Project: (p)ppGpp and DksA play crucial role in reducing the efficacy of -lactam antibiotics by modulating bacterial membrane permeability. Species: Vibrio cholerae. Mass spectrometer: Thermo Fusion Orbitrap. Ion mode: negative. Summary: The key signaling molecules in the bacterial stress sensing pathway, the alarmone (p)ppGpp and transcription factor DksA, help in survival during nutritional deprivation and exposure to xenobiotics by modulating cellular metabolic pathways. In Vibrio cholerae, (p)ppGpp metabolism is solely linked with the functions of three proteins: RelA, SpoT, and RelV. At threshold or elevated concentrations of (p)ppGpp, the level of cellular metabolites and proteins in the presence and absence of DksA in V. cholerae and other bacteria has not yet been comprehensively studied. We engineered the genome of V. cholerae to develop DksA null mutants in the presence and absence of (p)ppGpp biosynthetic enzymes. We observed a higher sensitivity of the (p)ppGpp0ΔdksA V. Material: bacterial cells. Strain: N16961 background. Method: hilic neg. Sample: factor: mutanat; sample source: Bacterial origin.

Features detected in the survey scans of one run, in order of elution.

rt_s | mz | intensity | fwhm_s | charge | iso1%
86 | 133.0505 | 2.1e4 | 11 | - | -
86 | 296.0824 | 2.0e4 | 14 | - | -
86 | 399.2696 | 1.8e4 | 14 | - | -
86 | 120.9276 | 1.8e4 | 33 | - | -
86 | 102.9566 | 1.7e4 | 14 | - | -
86 | 342.0880 | 1.7e4 | 11 | - | -
86 | 95.0249 | 1.3e4 | 11 | - | -
86 | 160.9412 | 1.2e4 | 7 | - | -
86 | 247.9558 | 1.1e4 | 9 | - | -
86 | 314.7310 | 1.0e4 | 9 | - | -
86 | 268.1669 | 9.7e3 | 11 | - | -
86 | 118.9693 | 9.0e3 | 11 | - | -
86 | 376.0453 | 8.9e3 | 7 | - | -
86 | 112.9878 | 8.5e3 | 30 | - | -
86 | 234.1582 | 7.3e3 | 27 | - | -
86 | 719.4869 | 6.1e3 | 16 | - | -
86 | 316.7282 | 5.6e3 | 9 | - | -
88 | 132.9463 | 5.6e4 | 27 | - | -
88 | 162.0784 | 4.0e4 | 12 | - | -
88 | 134.0471 | 3.9e4 | 23 | - | -
88 | 340.1264 | 3.9e4 | 9 | - | -
88 | 317.0992 | 2.9e4 | 14 | - | -
88 | 179.0382 | 2.4e4 | 16 | - | -
88 | 294.1210 | 2.1e4 | 12 | - | -
88 | 456.1809 | 1.1e4 | 9 | - | -
88 | 300.8693 | 1.1e4 | 30 | - | -
88 | 337.0044 | 1.0e4 | 7 | - | -
88 | 388.6640 | 9.8e3 | 7 | - | -
88 | 215.0151 | 9.2e3 | 12 | - | -
88 | 314.8851 | 9.0e3 | 9 | - | -
88 | 227.0049 | 6.6e3 | 23 | - | -
88 | 312.7337 | 6.3e3 | 9 | - | -
88 | 282.8089 | 6.3e3 | 7 | - | -
88 | 298.7569 | 6.0e3 | 9 | - | -
88 | 161.0454 | 5.7e3 | 14 | - | -
88 | 390.6612 | 5.4e3 | 7 | - | -
90 | 96.9696 | 5.5e4 | 16 | - | -
90 | 118.9181 | 2.7e4 | 23 | - | -
90 | 98.9667 | 2.1e4 | 21 | - | -
90 | 117.9285 | 2.0e4 | 34 | - | -
